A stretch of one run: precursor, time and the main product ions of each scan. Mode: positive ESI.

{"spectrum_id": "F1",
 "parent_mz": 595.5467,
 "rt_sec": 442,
 "masses": [111.079, 117.069, 121.101, 123.047, 149.136, 163.075, 177.110, 263.161, 267.241, 279.120, 318.017, 337.107, 337.137, 365.144, 503.187, 510.689, 593.406, 595.545],
 "heights": [10.0, 20.0, 12.5, 9.8, 10.0, 10.5, 10.2, 10.0, 9.8, 11.1, 10.7, 18.5, 10.5, 16.7, 10.0, 10.9, 10.5, 100.0]}

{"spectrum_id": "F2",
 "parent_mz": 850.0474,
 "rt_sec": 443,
 "masses": [133.099, 190.044, 210.918, 228.910, 234.961, 245.931, 248.911, 249.909, 253.985, 268.922, 421.984, 431.944, 490.321, 543.966, 675.968, 808.002, 808.995, 850.044],
 "heights": [4.5, 5.3, 9.4, 5.2, 4.9, 12.7, 7.8, 5.5, 4.7, 4.4, 4.7, 5.6, 4.4, 8.7, 6.8, 100.0, 15.0, 16.2]}

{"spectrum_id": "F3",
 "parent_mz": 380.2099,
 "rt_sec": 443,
 "masses": [140.991, 171.027, 174.989, 185.010, 189.008, 191.000, 201.021, 203.024, 205.019, 225.098, 237.118, 241.077, 270.107, 337.170, 339.186, 357.194, 358.193, 359.188],
 "heights": [21.9, 14.7, 19.2, 33.0, 61.8, 20.9, 18.3, 29.2, 20.0, 23.5, 21.9, 34.9, 16.9, 55.6, 62.9, 100.0, 16.6, 16.4]}

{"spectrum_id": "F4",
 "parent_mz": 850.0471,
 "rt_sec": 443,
 "masses": [137.132, 182.970, 211.149, 227.919, 245.937, 246.917, 335.957, 337.162, 440.977, 475.241, 563.972, 583.976, 655.969, 656.981, 676.013, 808.003, 809.005, 850.049],
 "heights": [5.1, 8.0, 4.7, 5.0, 8.2, 11.1, 4.7, 5.5, 4.7, 4.7, 5.0, 5.4, 5.5, 4.9, 6.5, 100.0, 16.4, 11.2]}

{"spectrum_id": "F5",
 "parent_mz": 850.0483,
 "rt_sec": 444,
 "masses": [121.098, 155.981, 175.988, 185.944, 189.165, 227.928, 228.914, 247.930, 269.939, 299.933, 359.948, 431.065, 431.944, 543.951, 655.970, 675.998, 807.997, 808.997],
 "heights": [7.9, 11.7, 16.3, 7.3, 7.5, 23.0, 11.3, 10.8, 8.4, 14.3, 13.6, 7.6, 7.8, 10.0, 12.7, 9.0, 100.0, 31.3]}

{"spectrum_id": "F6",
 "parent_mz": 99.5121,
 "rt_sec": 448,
 "masses": [76.931, 79.000, 87.982, 88.004, 89.001, 93.000, 96.009, 96.937, 97.009, 98.006],
 "heights": [3.0, 10.5, 5.1, 53.1, 12.8, 4.1, 4.2, 3.7, 100.0, 23.7]}

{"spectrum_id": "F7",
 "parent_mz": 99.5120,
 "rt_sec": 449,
 "masses": [79.996, 88.004, 97.009, 98.008],
 "heights": [13.5, 69.8, 100.0, 25.2]}

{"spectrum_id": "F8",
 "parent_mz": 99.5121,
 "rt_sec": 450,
 "masses": [78.998, 88.004, 89.002, 93.000, 97.010, 97.877, 97.986, 98.007],
 "heights": [9.2, 82.0, 19.4, 9.0, 100.0, 3.8, 11.0, 36.3]}

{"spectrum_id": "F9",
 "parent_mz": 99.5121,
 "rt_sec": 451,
 "masses": [78.998, 85.022, 87.006, 88.005, 89.000, 93.001, 97.010, 98.008],
 "heights": [30.7, 5.7, 4.0, 52.6, 6.9, 4.9, 100.0, 15.6]}

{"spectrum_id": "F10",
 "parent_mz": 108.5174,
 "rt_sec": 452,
 "masses": [96.015, 97.009, 98.013, 106.001],
 "heights": [42.1, 36.8, 100.0, 40.0]}

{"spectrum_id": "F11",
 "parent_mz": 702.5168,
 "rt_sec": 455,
 "masses": [89.055, 93.068, 121.064, 138.093, 156.101, 161.133, 174.115, 184.075, 190.900, 255.103, 337.105, 369.349, 522.448, 540.460, 541.467, 542.439, 699.497, 702.513],
 "heights": [4.6, 4.3, 5.1, 24.5, 14.3, 4.5, 7.9, 4.6, 4.4, 5.7, 7.3, 4.9, 14.9, 100.0, 34.4, 8.5, 7.0, 19.1]}

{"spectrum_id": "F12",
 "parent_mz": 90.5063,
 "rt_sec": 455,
 "masses": [83.935, 83.995, 88.004, 89.004],
 "heights": [8.1, 4.3, 100.0, 11.1]}

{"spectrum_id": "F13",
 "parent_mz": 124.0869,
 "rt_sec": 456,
 "masses": [83.061, 84.041, 115.967, 116.952, 116.974, 124.085],
 "heights": [9.6, 13.0, 32.5, 9.2, 10.3, 100.0]}

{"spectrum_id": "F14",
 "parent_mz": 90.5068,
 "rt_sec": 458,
 "masses": [78.997, 88.004, 89.003],
 "heights": [29.1, 100.0, 43.6]}

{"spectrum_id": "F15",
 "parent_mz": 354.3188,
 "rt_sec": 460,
 "masses": [75.026, 93.035, 95.049, 99.062, 117.072, 127.062, 129.077, 151.074, 153.162, 165.173, 173.024, 178.964, 184.072, 198.051, 225.056, 236.994, 276.251, 295.285],
 "heights": [100.0, 31.7, 30.0, 83.3, 35.0, 32.5, 32.5, 55.8, 31.7, 30.0, 37.5, 42.5, 34.2, 46.7, 40.8, 37.5, 34.2, 39.2]}

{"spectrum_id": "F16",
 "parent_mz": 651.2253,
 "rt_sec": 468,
 "masses": [117.069, 123.077, 145.970, 191.175, 214.051, 284.184, 297.128, 337.048, 337.106, 338.170, 362.846, 422.310, 443.358, 541.855, 603.412, 632.423, 648.442, 649.423],
 "heights": [6.8, 6.0, 8.0, 7.8, 6.5, 6.5, 6.5, 8.1, 100.0, 6.3, 8.9, 6.0, 8.0, 6.5, 7.6, 6.7, 8.9, 12.8]}

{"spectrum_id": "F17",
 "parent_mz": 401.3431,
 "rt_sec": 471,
 "masses": [81.068, 86.061, 93.072, 109.100, 117.961, 125.025, 139.078, 159.117, 164.083, 227.183, 239.985, 317.812, 349.317, 353.822, 370.848, 381.345, 399.308, 401.347],
 "heights": [10.7, 10.4, 11.2, 10.4, 10.1, 11.8, 12.6, 11.2, 14.0, 11.0, 12.1, 13.7, 10.7, 10.7, 16.4, 11.5, 10.7, 100.0]}

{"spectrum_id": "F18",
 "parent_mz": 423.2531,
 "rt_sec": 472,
 "masses": [124.054, 128.959, 157.006, 174.989, 184.987, 189.005, 189.164, 205.198, 223.103, 227.061, 237.117, 341.209, 359.205, 361.214, 377.223, 395.230, 396.235, 409.371],
 "heights": [26.6, 26.6, 26.1, 41.1, 26.6, 38.6, 29.1, 28.6, 41.1, 23.7, 44.8, 25.7, 45.7, 51.9, 97.1, 100.0, 27.8, 44.8]}

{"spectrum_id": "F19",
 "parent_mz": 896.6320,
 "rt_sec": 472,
 "masses": [221.229, 254.282, 255.278, 264.269, 272.245, 282.276, 300.291, 337.104, 367.320, 536.505, 551.376, 554.516, 555.518, 572.464, 572.530, 573.528, 574.533, 892.862],
 "heights": [5.4, 8.3, 7.2, 27.8, 6.8, 27.4, 9.9, 5.8, 5.1, 9.0, 5.2, 35.2, 15.0, 8.1, 100.0, 57.8, 8.3, 8.9]}

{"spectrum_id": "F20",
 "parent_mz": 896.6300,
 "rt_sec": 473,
 "masses": [252.269, 264.267, 265.250, 265.277, 272.257, 282.279, 283.281, 300.291, 301.292, 345.279, 536.511, 537.507, 554.514, 555.512, 572.527, 573.531, 574.530, 892.843],
 "heights": [5.6, 19.9, 9.3, 8.1, 8.6, 27.5, 4.9, 14.9, 3.7, 3.4, 7.8, 5.0, 24.3, 9.8, 100.0, 44.7, 4.7, 4.9]}

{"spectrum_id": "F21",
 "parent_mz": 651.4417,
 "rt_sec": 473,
 "masses": [81.069, 108.076, 133.104, 143.110, 181.082, 228.147, 299.059, 320.215, 337.106, 338.104, 355.216, 437.216, 638.560, 647.451, 648.416, 649.330, 649.425, 651.448],
 "heights": [6.4, 6.2, 6.8, 9.9, 10.5, 5.9, 6.4, 7.1, 100.0, 7.6, 6.1, 7.0, 6.1, 7.0, 7.3, 6.5, 22.7, 50.9]}

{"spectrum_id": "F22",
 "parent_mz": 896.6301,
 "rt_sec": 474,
 "masses": [254.282, 264.267, 265.249, 270.281, 282.279, 283.285, 300.289, 314.265, 518.498, 536.505, 554.518, 555.520, 556.523, 572.525, 573.529, 574.532],
 "heights": [3.5, 17.3, 4.6, 5.9, 33.8, 12.4, 13.8, 3.3, 5.0, 8.6, 30.7, 9.1, 4.2, 100.0, 38.7, 5.1]}

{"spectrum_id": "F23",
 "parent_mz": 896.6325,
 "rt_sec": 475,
 "masses": [252.267, 254.253, 264.272, 265.257, 271.282, 282.281, 283.280, 300.286, 536.505, 554.513, 555.516, 572.471, 572.526, 573.529, 574.526],
 "heights": [3.9, 3.1, 22.0, 4.6, 3.1, 31.3, 6.9, 10.0, 7.4, 26.5, 9.0, 5.3, 100.0, 32.9, 5.5]}

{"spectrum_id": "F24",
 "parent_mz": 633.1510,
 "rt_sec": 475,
 "masses": [167.114, 192.004, 197.119, 223.071, 225.040, 226.045, 248.992, 268.988, 299.056, 323.162, 356.073, 357.068, 371.116, 372.098, 373.108, 525.435, 606.400, 633.154],
 "heights": [4.0, 9.2, 3.7, 4.1, 11.0, 7.7, 4.1, 8.8, 3.8, 3.8, 8.6, 9.1, 7.3, 8.5, 4.5, 4.5, 3.7, 100.0]}

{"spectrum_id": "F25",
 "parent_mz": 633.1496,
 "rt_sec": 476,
 "masses": [166.979, 192.001, 205.111, 223.064, 225.051, 227.027, 269.003, 283.046, 285.009, 287.007, 299.072, 301.074, 356.070, 357.069, 371.101, 372.104, 373.111, 633.152],
 "heights": [4.6, 4.6, 4.4, 10.9, 5.0, 4.7, 4.7, 8.3, 6.6, 4.9, 9.5, 6.3, 4.4, 11.6, 7.2, 6.8, 13.9, 100.0]}

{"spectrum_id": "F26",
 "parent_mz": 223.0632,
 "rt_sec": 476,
 "masses": [96.937, 122.971, 124.109, 137.004, 139.922, 154.085, 155.972, 156.982, 162.970, 164.978, 190.997, 196.084, 198.952, 200.917, 200.972, 207.032, 209.014, 223.063],
 "heights": [17.1, 21.2, 14.0, 15.0, 16.6, 19.2, 20.2, 16.1, 19.7, 19.2, 50.2, 19.7, 16.6, 20.2, 51.3, 100.0, 58.5, 47.7]}

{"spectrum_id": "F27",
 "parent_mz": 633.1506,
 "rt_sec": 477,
 "masses": [175.974, 207.032, 225.042, 225.067, 227.038, 254.997, 287.007, 301.063, 355.069, 356.079, 357.065, 357.087, 371.115, 373.101, 374.100, 447.134, 630.329, 633.154],
 "heights": [5.4, 7.0, 13.4, 8.3, 17.5, 6.6, 8.2, 13.9, 22.5, 7.2, 9.4, 8.8, 7.0, 10.7, 6.4, 7.0, 6.4, 100.0]}

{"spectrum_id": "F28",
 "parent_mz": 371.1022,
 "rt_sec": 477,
 "masses": [83.085, 89.041, 91.056, 97.062, 99.062, 115.964, 149.058, 174.019, 196.975, 214.985, 228.023, 248.207, 285.013, 299.066, 331.303, 338.826, 355.070, 369.254],
 "heights": [17.3, 18.6, 55.5, 19.5, 16.8, 17.7, 30.0, 22.7, 18.6, 19.5, 18.6, 20.0, 100.0, 20.9, 53.2, 17.3, 26.8, 26.4]}

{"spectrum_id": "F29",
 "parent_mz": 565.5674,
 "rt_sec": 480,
 "masses": [108.088, 134.065, 177.104, 209.060, 217.130, 244.839, 281.297, 282.279, 283.285, 284.297, 299.302, 309.331, 310.312, 311.314, 327.339, 328.336, 502.410, 565.562],
 "heights": [5.7, 5.0, 6.5, 5.5, 6.5, 5.1, 21.7, 100.0, 15.1, 7.8, 14.8, 43.3, 77.0, 15.9, 28.7, 7.1, 5.8, 69.0]}

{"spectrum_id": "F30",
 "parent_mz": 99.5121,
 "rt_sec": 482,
 "masses": [78.993, 82.063, 84.994, 88.003, 89.000, 96.018, 97.010, 97.063, 98.008],
 "heights": [7.1, 5.1, 6.2, 27.9, 13.5, 6.9, 100.0, 4.6, 15.1]}

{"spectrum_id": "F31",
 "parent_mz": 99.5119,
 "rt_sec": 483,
 "masses": [78.999, 84.001, 84.996, 87.967, 88.004, 94.939, 97.010, 98.007],
 "heights": [28.0, 4.3, 6.3, 4.0, 28.0, 4.3, 100.0, 18.5]}

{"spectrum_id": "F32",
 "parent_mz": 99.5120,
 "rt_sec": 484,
 "masses": [79.000, 88.004, 89.006, 93.004, 96.896, 97.009, 97.051, 97.079, 98.011],
 "heights": [22.0, 37.9, 23.6, 13.1, 5.6, 100.0, 7.7, 3.3, 26.4]}

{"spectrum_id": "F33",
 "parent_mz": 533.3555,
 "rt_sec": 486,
 "masses": [84.048, 96.041, 97.025, 126.053, 138.054, 140.066, 144.066, 168.068, 186.076, 204.084, 264.270, 386.739, 489.793, 502.491, 503.512, 520.510, 521.513, 531.360],
 "heights": [14.0, 11.6, 11.8, 24.3, 78.8, 11.6, 23.2, 10.7, 11.4, 18.2, 100.0, 10.3, 10.7, 19.5, 16.2, 32.8, 23.2, 10.9]}

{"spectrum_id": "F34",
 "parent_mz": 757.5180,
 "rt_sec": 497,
 "masses": [82.063, 117.085, 147.115, 157.100, 232.984, 240.170, 323.114, 338.115, 389.254, 393.320, 429.377, 435.744, 468.285, 502.328, 539.232, 576.492, 755.492, 757.517],
 "heights": [6.7, 5.5, 5.3, 12.1, 6.5, 6.8, 6.8, 6.1, 6.3, 6.0, 6.1, 5.6, 5.5, 5.6, 5.9, 6.4, 6.1, 100.0]}

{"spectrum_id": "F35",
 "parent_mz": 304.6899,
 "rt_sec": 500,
 "masses": [85.101, 95.087, 116.971, 118.967, 131.051, 139.989, 140.988, 141.985, 146.108, 150.959, 171.975, 179.085, 199.108, 201.124, 221.029, 223.113, 225.114, 293.184],
 "heights": [56.7, 24.0, 67.0, 33.3, 14.0, 100.0, 15.9, 94.1, 12.8, 13.4, 15.9, 14.0, 15.6, 13.4, 16.5, 13.4, 14.3, 13.1]}

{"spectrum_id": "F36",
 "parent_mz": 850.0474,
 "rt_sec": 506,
 "masses": [164.959, 167.937, 175.987, 212.914, 227.930, 228.911, 236.961, 256.967, 319.934, 359.943, 543.962, 583.969, 655.973, 675.982, 693.985, 808.002, 808.996, 850.049],
 "heights": [3.7, 4.6, 7.4, 9.8, 3.8, 5.2, 4.4, 4.6, 5.1, 5.0, 7.0, 3.7, 3.8, 14.4, 7.4, 100.0, 21.1, 6.9]}

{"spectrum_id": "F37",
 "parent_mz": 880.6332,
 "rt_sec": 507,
 "masses": [163.058, 264.274, 266.284, 272.259, 284.295, 365.109, 520.512, 538.520, 539.170, 539.520, 556.531, 557.534, 558.537, 723.559],
 "heights": [3.6, 5.4, 30.3, 9.1, 25.5, 3.9, 5.1, 57.7, 3.1, 16.4, 100.0, 32.1, 11.8, 3.1]}

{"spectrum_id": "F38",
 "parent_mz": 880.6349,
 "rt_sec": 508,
 "masses": [254.283, 264.266, 266.283, 267.289, 272.260, 284.294, 285.299, 520.516, 538.518, 539.524, 540.522, 556.453, 556.533, 557.536, 558.536, 559.536],
 "heights": [3.1, 3.6, 16.4, 4.6, 8.6, 19.7, 3.2, 4.6, 38.9, 14.7, 3.2, 5.1, 100.0, 44.1, 5.2, 3.3]}

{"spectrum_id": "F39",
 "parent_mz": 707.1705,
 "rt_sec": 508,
 "masses": [190.903, 207.032, 223.061, 225.047, 226.045, 282.052, 283.054, 285.011, 299.070, 300.056, 357.066, 365.139, 371.104, 372.105, 373.096, 431.081, 622.020, 707.169],
 "heights": [8.6, 9.6, 11.0, 6.2, 7.8, 7.6, 6.0, 7.1, 10.9, 8.3, 4.9, 10.1, 6.3, 18.4, 11.0, 6.1, 10.7, 100.0]}

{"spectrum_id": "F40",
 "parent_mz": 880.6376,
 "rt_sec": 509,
 "masses": [83.086, 111.116, 254.288, 264.267, 266.284, 267.286, 272.259, 284.293, 285.286, 285.315, 520.510, 521.519, 538.521, 539.524, 540.523, 556.533, 557.540, 558.531],
 "heights": [3.1, 3.5, 9.1, 3.1, 20.7, 7.0, 10.0, 25.9, 3.2, 3.2, 4.5, 4.5, 50.7, 16.6, 3.2, 100.0, 30.7, 5.8]}

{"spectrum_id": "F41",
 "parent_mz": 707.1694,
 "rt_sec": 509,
 "masses": [191.002, 207.031, 223.063, 225.044, 267.007, 269.007, 287.011, 299.090, 355.076, 356.075, 359.021, 360.026, 372.109, 373.085, 374.107, 431.094, 579.968, 707.169],
 "heights": [8.9, 10.8, 7.2, 11.9, 8.0, 10.2, 8.6, 9.8, 11.8, 8.4, 7.6, 8.8, 11.6, 9.1, 7.9, 10.0, 10.8, 100.0]}

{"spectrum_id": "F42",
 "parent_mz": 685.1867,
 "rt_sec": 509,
 "masses": [149.045, 167.058, 223.058, 225.045, 248.985, 281.059, 285.010, 286.013, 299.060, 300.061, 355.071, 356.071, 359.030, 371.107, 429.092, 430.089, 445.128, 446.137],
 "heights": [23.2, 27.6, 33.5, 75.6, 23.4, 29.3, 42.8, 25.1, 100.0, 28.6, 71.4, 44.8, 75.4, 47.5, 73.1, 29.3, 38.4, 26.9]}

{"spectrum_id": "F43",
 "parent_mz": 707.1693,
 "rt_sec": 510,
 "masses": [211.029, 223.067, 225.929, 268.000, 285.009, 297.084, 299.059, 300.076, 355.076, 357.069, 360.038, 362.027, 365.136, 373.092, 373.119, 579.989, 704.089, 707.166],
 "heights": [8.3, 13.6, 7.8, 8.0, 9.3, 10.7, 10.0, 8.3, 10.7, 10.4, 9.2, 9.2, 15.9, 19.4, 14.4, 11.8, 8.7, 100.0]}

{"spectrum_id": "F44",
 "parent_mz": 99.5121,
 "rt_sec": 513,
 "masses": [78.999, 88.004, 89.001, 97.009, 98.006],
 "heights": [11.6, 35.5, 3.3, 100.0, 9.9]}

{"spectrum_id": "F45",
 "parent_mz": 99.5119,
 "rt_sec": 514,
 "masses": [87.004, 88.004, 89.003, 91.008, 97.009, 97.071, 97.994, 98.007],
 "heights": [7.3, 100.0, 18.9, 5.1, 74.5, 6.7, 15.9, 36.9]}

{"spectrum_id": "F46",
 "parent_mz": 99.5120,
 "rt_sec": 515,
 "masses": [78.999, 79.995, 83.997, 84.947, 85.935, 88.004, 89.001, 92.948, 95.861, 97.009, 98.006],
 "heights": [19.5, 9.1, 8.9, 4.8, 3.4, 70.9, 8.5, 7.9, 4.6, 100.0, 14.8]}

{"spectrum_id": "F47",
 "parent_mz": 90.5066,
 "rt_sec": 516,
 "masses": [88.004, 88.505],
 "heights": [100.0, 31.5]}

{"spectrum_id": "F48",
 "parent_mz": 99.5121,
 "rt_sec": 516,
 "masses": [78.942, 79.000, 83.050, 83.084, 88.004, 89.000, 96.978, 97.009, 98.007],
 "heights": [5.6, 21.3, 5.4, 4.1, 81.0, 10.4, 5.7, 100.0, 14.5]}

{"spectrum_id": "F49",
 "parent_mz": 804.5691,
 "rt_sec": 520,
 "masses": [81.030, 87.043, 99.083, 101.096, 117.092, 157.102, 175.135, 186.124, 215.141, 389.255, 445.275, 447.298, 564.390, 621.423, 679.465, 680.456, 737.505, 795.549],
 "heights": [65.3, 37.4, 42.3, 64.2, 63.4, 63.0, 48.3, 100.0, 42.7, 50.2, 30.9, 48.3, 36.2, 41.9, 41.9, 33.2, 37.7, 39.2]}

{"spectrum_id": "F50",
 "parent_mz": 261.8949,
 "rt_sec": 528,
 "masses": [115.964, 123.077, 125.136, 126.004, 128.022, 165.132, 178.073, 208.995, 211.894, 220.873, 221.875, 232.058, 232.864, 232.888, 234.904, 238.001, 238.874, 242.174],
 "heights": [44.9, 55.0, 51.7, 40.4, 31.5, 37.1, 37.1, 36.0, 39.3, 50.6, 40.4, 39.3, 42.7, 39.3, 100.0, 42.7, 40.4, 40.4]}

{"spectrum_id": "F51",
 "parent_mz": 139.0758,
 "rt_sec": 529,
 "masses": [78.928, 81.053, 97.064, 98.060, 109.103, 116.970, 121.040, 122.095, 123.082, 125.961, 126.969, 139.077],
 "heights": [5.9, 7.0, 7.5, 5.2, 5.2, 14.5, 6.5, 4.2, 8.7, 5.6, 6.3, 100.0]}

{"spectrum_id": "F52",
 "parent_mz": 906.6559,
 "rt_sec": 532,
 "masses": [236.240, 237.241, 247.235, 252.267, 264.269, 265.274, 266.279, 282.279, 283.284, 337.114, 355.083, 546.524, 564.480, 564.534, 565.537, 740.555, 888.637, 889.655],
 "heights": [27.5, 7.7, 6.9, 22.9, 100.0, 11.7, 7.6, 28.4, 6.7, 6.8, 9.8, 22.5, 6.5, 76.5, 37.9, 8.7, 32.7, 11.2]}

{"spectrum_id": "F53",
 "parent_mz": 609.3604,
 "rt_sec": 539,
 "masses": [95.089, 113.134, 151.072, 170.095, 175.027, 177.102, 184.988, 197.075, 200.025, 223.085, 237.109, 271.110, 278.045, 373.273, 531.216, 574.996, 607.474, 609.362],
 "heights": [3.7, 3.4, 3.7, 5.3, 3.7, 4.7, 4.4, 4.7, 4.4, 3.7, 6.2, 3.4, 3.5, 3.6, 3.5, 3.5, 11.9, 100.0]}

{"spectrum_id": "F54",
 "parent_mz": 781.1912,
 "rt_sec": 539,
 "masses": [207.029, 225.042, 225.931, 243.940, 246.924, 285.011, 299.057, 315.950, 355.070, 356.070, 357.066, 371.103, 429.949, 561.974, 693.993, 695.019, 736.038, 781.185],
 "heights": [16.3, 10.4, 12.4, 9.8, 8.4, 7.4, 14.8, 8.2, 12.3, 11.4, 12.1, 9.2, 9.4, 8.4, 100.0, 10.4, 21.3, 42.7]}

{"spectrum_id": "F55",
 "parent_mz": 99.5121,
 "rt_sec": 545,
 "masses": [78.999, 79.055, 83.995, 86.919, 88.004, 88.995, 92.996, 95.949, 97.010, 98.009],
 "heights": [25.3, 5.8, 6.4, 8.8, 49.1, 6.9, 3.2, 3.9, 100.0, 6.5]}

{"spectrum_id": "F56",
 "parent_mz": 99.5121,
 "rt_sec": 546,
 "masses": [78.998, 83.998, 88.004, 89.002, 97.010, 98.006],
 "heights": [13.7, 9.0, 100.0, 15.1, 78.7, 21.6]}

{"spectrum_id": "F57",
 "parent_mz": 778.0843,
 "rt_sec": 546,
 "masses": [108.086, 117.092, 137.056, 137.136, 143.072, 162.966, 206.916, 225.929, 228.911, 247.870, 297.928, 327.987, 388.816, 409.946, 541.940, 693.992, 694.991, 736.044],
 "heights": [5.8, 6.8, 5.3, 5.1, 5.8, 5.1, 5.5, 6.9, 7.6, 6.1, 10.9, 6.3, 5.6, 5.5, 6.0, 100.0, 11.7, 8.4]}

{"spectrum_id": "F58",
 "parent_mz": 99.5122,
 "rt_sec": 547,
 "masses": [76.931, 78.999, 83.088, 88.002, 88.998, 93.001, 94.000, 95.111, 96.979, 97.009, 98.005],
 "heights": [3.5, 15.5, 5.4, 34.1, 15.6, 7.1, 4.3, 6.3, 7.6, 100.0, 40.2]}

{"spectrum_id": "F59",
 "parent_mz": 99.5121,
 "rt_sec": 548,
 "masses": [88.005, 89.003, 97.009, 98.009],
 "heights": [52.2, 4.8, 100.0, 12.7]}

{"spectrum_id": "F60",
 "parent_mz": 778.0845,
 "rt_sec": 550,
 "masses": [115.080, 117.091, 175.134, 183.954, 216.954, 223.926, 225.931, 243.940, 244.923, 245.933, 409.937, 429.953, 541.957, 561.968, 693.996, 694.980, 736.046, 775.565],
 "heights": [5.1, 6.9, 7.7, 5.7, 7.9, 5.7, 10.6, 15.3, 6.0, 11.9, 5.5, 9.2, 5.4, 11.7, 100.0, 15.2, 28.0, 7.5]}

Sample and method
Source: Homo sapiens
Acquired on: maXis
Material: stool
Clinical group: born by C-section
Extract: 90% EtOH
Treatment: antibiotic use within <6 months
Study: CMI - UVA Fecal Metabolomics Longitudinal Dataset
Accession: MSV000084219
